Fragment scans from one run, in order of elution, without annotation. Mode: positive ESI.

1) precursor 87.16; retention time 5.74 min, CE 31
69.15 59
57.10 12
55.14 100

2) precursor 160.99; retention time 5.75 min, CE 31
143.12 8
142.11 5
133.11 3
128.98 100
128.02 9
117.08 8

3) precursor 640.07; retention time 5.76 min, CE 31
639.85 30
622.54 44
621.45 89
620.69 27
610.89 33
609.37 75
608.50 31
607.56 44
606.79 61
595.49 31
578.89 22
577.00 22
553.96 43
383.39 42
327.18 100
313.45 42
311.34 29
310.00 29

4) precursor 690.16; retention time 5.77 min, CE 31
688.59 17
672.69 36
671.54 38
670.52 30
658.76 45
657.44 100
656.52 20
653.67 15
645.44 18
628.67 14
625.94 21
604.91 16
603.71 24
602.50 32
545.52 18
407.32 15
351.22 22
319.27 16

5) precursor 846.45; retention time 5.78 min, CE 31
829.56 64
811.72 9
601.56 46
577.51 4
575.53 56
573.48 100
549.59 91
548.97 7
547.50 34
313.34 4

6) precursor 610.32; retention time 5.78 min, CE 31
593.17 98
592.24 100
591.42 38
579.46 4
578.52 6
577.40 8
576.72 6
575.43 48
561.40 9
560.42 8
371.01 6
356.12 10
355.03 100
339.34 21
311.29 21
281.18 13
267.00 17
221.12 8

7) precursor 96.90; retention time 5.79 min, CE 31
79.19 31
69.11 56
55.23 100

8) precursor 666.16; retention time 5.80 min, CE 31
648.56 52
647.62 100
646.93 70
634.92 48
633.93 26
633.08 56
622.47 23
608.52 58
607.62 21
604.65 69
603.60 53
601.93 19
552.24 31
547.65 24
485.17 38
383.25 45
361.36 28
327.22 42

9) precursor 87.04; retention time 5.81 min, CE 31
69.13 54
57.06 10
55.04 100

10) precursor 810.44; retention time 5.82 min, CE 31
793.02 81
791.88 9
750.48 5
749.45 11
720.99 19
648.98 20
576.94 26
552.33 7
551.39 5
549.50 6
504.99 44
504.28 17
432.91 55
432.00 6
360.97 39
360.26 8
289.02 100
288.30 17

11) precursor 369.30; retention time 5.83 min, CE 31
287.30 67
273.27 44
259.27 69
257.22 75
243.19 100
233.22 75
229.29 40
217.21 25
215.23 52
203.21 62
201.26 26
189.27 61
175.26 44
163.21 26
161.21 93
149.24 39
147.12 56
135.18 59

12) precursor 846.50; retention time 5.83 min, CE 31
829.57 61
811.64 10
603.52 3
601.49 46
577.45 6
575.48 51
573.45 100
549.48 92
547.46 30
313.30 3

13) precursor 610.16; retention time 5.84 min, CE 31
593.30 11
592.23 100
591.21 32
577.35 6
575.40 8
560.44 4
354.99 10
339.24 13
327.29 19
311.38 10

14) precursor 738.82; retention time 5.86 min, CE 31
721.44 58
720.66 100
719.55 44
707.36 52
706.40 64
705.59 70
695.61 22
694.97 22
679.64 24
678.35 27
677.51 27
674.30 73
671.45 28
597.61 41
475.22 30
473.24 25
360.95 23
288.92 36

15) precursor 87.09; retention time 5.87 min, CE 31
69.06 60
57.19 11
55.08 100

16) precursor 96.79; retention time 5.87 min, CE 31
79.06 100
69.14 70
55.07 89

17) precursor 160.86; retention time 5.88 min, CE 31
143.05 7
129.11 100
128.25 9
117.09 4

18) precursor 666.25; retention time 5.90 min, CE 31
664.50 12
648.87 15
647.60 34
646.71 15
633.56 21
619.59 14
604.55 16
603.71 18
519.56 12
485.30 17
409.44 14
384.39 18
383.26 90
362.20 12
361.25 32
339.35 48
328.35 15
327.22 100

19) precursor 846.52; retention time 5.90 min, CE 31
829.69 55
828.99 6
811.67 11
601.52 37
577.44 6
575.44 53
573.46 100
549.47 87
547.46 30
313.23 4

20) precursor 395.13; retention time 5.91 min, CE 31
264.91 18
153.17 100

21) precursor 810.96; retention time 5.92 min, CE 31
417.30 100

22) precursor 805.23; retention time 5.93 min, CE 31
797.82 40
796.13 22
791.56 26
787.14 29
785.63 100
776.19 24
773.08 22
771.68 45
758.11 31
745.40 47
743.72 27
742.94 27
725.95 39
690.53 52
653.71 34
619.98 33
617.52 26
568.67 28

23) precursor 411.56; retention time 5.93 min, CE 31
396.56 74
394.66 76
393.04 55
387.50 67
382.98 53
381.02 35
368.98 37
366.92 65
364.57 36
351.25 89
349.18 100
346.09 49
341.21 99
317.78 37
305.41 39
269.17 42
266.34 33
145.17 29

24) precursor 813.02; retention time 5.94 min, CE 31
418.29 13
417.31 100

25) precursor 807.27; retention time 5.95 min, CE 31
789.87 47
788.30 57
786.19 72
779.63 32
762.65 41
758.35 37
733.37 100
702.31 57
679.95 37
669.90 46
644.56 55
618.12 44
610.26 33
607.89 32
539.02 34
509.38 68
427.68 41
369.45 28

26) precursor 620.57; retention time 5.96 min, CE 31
579.29 14
578.29 15
577.19 43
467.29 8
465.17 13
447.12 4
423.95 35
423.10 100
422.02 47
367.84 17
367.06 31
366.07 12
353.04 5
319.59 4
312.00 5
311.06 10
310.25 4
225.12 6

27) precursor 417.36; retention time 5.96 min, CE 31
306.19 19
305.14 100
175.02 10
165.13 4

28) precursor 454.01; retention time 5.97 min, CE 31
435.24 31
431.73 10
424.92 14
423.32 18
422.55 14
421.81 14
421.00 43
415.38 12
411.03 11
408.89 36
407.26 12
392.74 14
381.48 11
363.83 100
341.36 12
298.15 13
297.04 21
226.72 13

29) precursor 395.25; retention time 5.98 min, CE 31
264.84 21
264.04 4
153.08 100

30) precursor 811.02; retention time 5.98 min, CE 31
417.35 100
416.58 24

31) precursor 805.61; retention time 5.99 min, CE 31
789.18 49
788.46 35
787.66 44
786.67 80
785.79 71
781.34 62
774.67 68
774.02 50
772.69 100
771.80 49
760.68 91
759.50 51
758.27 76
757.04 32
755.27 49
746.61 32
743.80 43
648.79 30

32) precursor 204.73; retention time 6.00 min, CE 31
187.93 5
187.10 49
186.08 8
178.99 19
177.00 7
173.02 26
172.19 6
170.11 14
163.17 3
161.03 100
160.05 9
158.96 14
158.00 4
149.09 4

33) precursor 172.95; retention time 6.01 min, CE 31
140.98 100

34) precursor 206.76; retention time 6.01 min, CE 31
206.82 13
195.13 21
191.21 23
189.05 54
188.08 25
179.06 45
176.99 74
175.05 94
173.94 100
165.10 19
163.10 100
162.01 43
161.04 54
159.97 17
151.21 19
149.07 7
144.70 7
133.07 9

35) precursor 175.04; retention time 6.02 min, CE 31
142.91 100

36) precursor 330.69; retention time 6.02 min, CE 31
316.63 7
315.82 4
298.77 100
297.73 35

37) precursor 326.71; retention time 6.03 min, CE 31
312.58 8
294.79 100

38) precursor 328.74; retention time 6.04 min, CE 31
314.56 8
296.71 100

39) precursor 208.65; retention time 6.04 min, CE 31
194.98 22
192.16 7
191.04 41
190.10 16
189.12 9
181.12 13
178.97 100
176.99 72
176.16 34
167.21 27
165.03 22
164.05 15
163.13 23
149.09 10
139.17 27
138.25 7
135.18 7
99.09 5

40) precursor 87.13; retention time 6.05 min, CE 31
69.14 41
57.19 9
55.08 100

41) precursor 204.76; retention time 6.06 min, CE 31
187.10 40
186.04 17
179.05 21
176.94 4
176.02 4
173.04 5
171.95 8
170.04 10
162.04 4
160.95 100
160.09 14
159.02 9
158.04 5
154.09 3
149.10 4

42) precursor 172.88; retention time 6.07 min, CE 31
141.07 100

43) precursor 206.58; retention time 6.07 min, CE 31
191.99 6
191.28 8
189.07 8
188.23 7
179.02 5
177.01 5
175.02 11
173.96 100
162.97 5
162.04 3
161.00 5

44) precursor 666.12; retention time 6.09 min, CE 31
649.06 73
648.16 45
647.42 96
637.05 39
636.13 37
634.89 35
634.07 54
633.10 100
623.20 53
621.19 48
620.11 39
619.38 63
609.35 92
608.53 35
604.75 45
512.20 31
511.11 38
381.24 34

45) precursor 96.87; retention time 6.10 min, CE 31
78.94 26
69.04 100
68.10 15
67.20 10
55.10 62

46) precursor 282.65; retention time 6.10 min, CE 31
267.92 16
266.92 10
265.09 100
263.97 20
254.79 12
252.97 13
251.06 80
249.97 60
247.22 13
239.01 21
238.02 16
237.00 30
236.00 14
227.29 9
223.01 21
219.16 9
177.06 12
153.05 22

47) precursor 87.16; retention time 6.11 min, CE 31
69.19 46
57.14 10
55.07 100

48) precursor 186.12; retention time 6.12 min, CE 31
169.03 100
168.28 39
167.04 58
157.97 6
157.03 11
154.06 22
153.02 24
151.17 10
143.08 8
141.94 8
141.00 11
140.12 9
139.05 10
126.13 11
125.12 7
123.17 23
111.20 6
110.08 65

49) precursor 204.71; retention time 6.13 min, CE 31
187.11 43
186.22 25
179.07 22
177.06 7
176.00 3
172.98 6
171.97 15
170.06 11
169.07 5
163.09 4
160.98 100
160.05 11
159.00 10
158.01 7

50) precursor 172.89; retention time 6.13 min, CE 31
141.07 100

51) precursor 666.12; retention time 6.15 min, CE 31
648.67 65
647.38 72
646.61 33
637.28 23
635.49 34
634.78 41
633.62 29
632.80 57
630.42 28
625.62 29
623.91 22
620.32 33
609.12 100
606.98 23
600.97 21
552.58 34
384.73 25
354.14 21

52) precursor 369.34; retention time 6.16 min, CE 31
287.30 62
273.24 43
259.29 70
257.21 76
247.21 30
243.21 100
233.22 74
229.18 44
217.27 26
215.17 57
203.26 70
201.25 27
189.15 63
175.14 41
161.20 92
149.18 43
147.17 56
135.19 74

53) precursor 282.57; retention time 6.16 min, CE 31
268.93 16
267.21 18
265.96 24
265.11 100
264.30 59
255.13 15
254.20 19
252.98 22
251.03 85
249.98 91
247.14 17
238.98 31
237.97 19
237.01 58
235.99 30
222.97 25
177.09 20
153.14 85

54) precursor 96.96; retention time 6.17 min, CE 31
79.06 92
70.21 10
69.15 100
68.21 15
55.28 43

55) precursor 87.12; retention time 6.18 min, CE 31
69.13 50
57.14 8
55.08 100

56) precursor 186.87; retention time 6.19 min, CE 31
170.02 21
169.01 60
167.97 17
159.12 14
158.03 6
155.04 100
154.01 9
145.01 6
144.09 6
143.11 21
142.13 8
141.14 13
140.40 12
129.14 9
127.20 13
126.04 8
124.16 6
111.09 7

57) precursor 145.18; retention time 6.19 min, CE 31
127.09 40
103.22 5
101.02 7
86.09 6
85.09 100

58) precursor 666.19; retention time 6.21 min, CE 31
650.60 22
648.52 54
647.48 100
644.11 21
637.51 33
636.65 32
634.67 97
633.47 93
623.22 39
619.23 36
609.45 42
608.82 50
577.42 27
553.63 26
546.96 22
505.15 41
471.55 23
365.88 26

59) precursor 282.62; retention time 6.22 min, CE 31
268.90 18
268.07 12
267.22 19
266.03 14
265.08 100
264.00 23
255.01 21
253.96 18
252.97 18
251.94 11
251.04 71
249.91 70
247.14 14
239.05 28
236.94 52
235.99 19
222.96 25
176.96 13

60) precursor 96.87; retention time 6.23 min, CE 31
79.25 46
69.03 20
55.12 100

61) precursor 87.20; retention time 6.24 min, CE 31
69.10 48
57.08 13
55.12 100

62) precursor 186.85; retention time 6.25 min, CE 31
187.01 10
170.10 5
169.05 100
168.24 30
159.00 8
158.08 4
157.01 3
155.01 42
154.02 10
150.96 13
143.10 12
142.07 5
141.01 12
140.17 7
139.24 4
126.14 6
123.15 17
111.05 5

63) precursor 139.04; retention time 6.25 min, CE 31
138.99 12
125.08 11
121.07 100
107.05 65

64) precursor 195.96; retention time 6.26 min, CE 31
163.96 100

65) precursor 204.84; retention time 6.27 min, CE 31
191.02 5
189.06 6
187.07 42
186.06 60
178.92 26
177.12 12
176.09 7
174.95 9
173.99 11
173.00 19
171.98 27
163.09 4
160.96 100
159.98 13
159.05 12
158.22 14
154.18 8
126.20 4

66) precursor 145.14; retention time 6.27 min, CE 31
127.07 100
126.13 3
101.10 6
99.07 20
85.12 34

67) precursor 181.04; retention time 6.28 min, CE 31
163.09 7
162.05 7
152.15 4
148.95 92
135.14 22
134.16 100
133.15 63
132.29 5

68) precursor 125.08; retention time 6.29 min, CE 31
124.95 9
107.05 100
93.04 11

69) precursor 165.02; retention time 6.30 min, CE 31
149.92 4
133.95 36
132.99 100
131.98 66
118.00 15

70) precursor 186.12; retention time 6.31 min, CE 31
169.99 10
169.06 54
168.19 51
167.07 94
159.12 10
158.07 14
157.09 21
155.03 13
153.85 89
151.09 9
143.12 22
141.06 14
140.11 17
139.09 17
126.05 21
123.23 9
111.06 11
110.03 100

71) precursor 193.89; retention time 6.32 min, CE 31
180.97 7
180.06 7
179.14 9
176.16 15
175.03 34
166.07 12
164.96 40
164.08 7
163.10 12
162.02 63
161.06 29
152.16 8
151.15 10
150.09 11
149.02 100
148.10 9
147.02 53
135.11 9

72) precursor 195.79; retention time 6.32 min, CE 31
163.93 100

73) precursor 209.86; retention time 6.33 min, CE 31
192.13 11
191.14 13
182.03 9
181.14 5
179.96 9
179.18 5
177.93 100
176.89 12
167.05 14
166.06 4
165.01 4
164.02 8
163.11 8
139.18 11

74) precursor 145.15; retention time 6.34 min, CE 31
127.02 100
99.07 25
85.11 19

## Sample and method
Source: Rattus norvegicus
Instrument: Thermo Q Exactive Orbitrap
Study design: Study of cerebral metabolite pools in rat brain after acute cocaine injection and after withdrawal following repeated cocaine, compared with controls.
This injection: material: brain tissue; method: positive mode, reversed phase C18-PFP; chromatography: Reversed phase; ACE Excel 2 C18-PFP (100 x 2.1mm, 2um)
Title: Cocaine administration and withdrawal
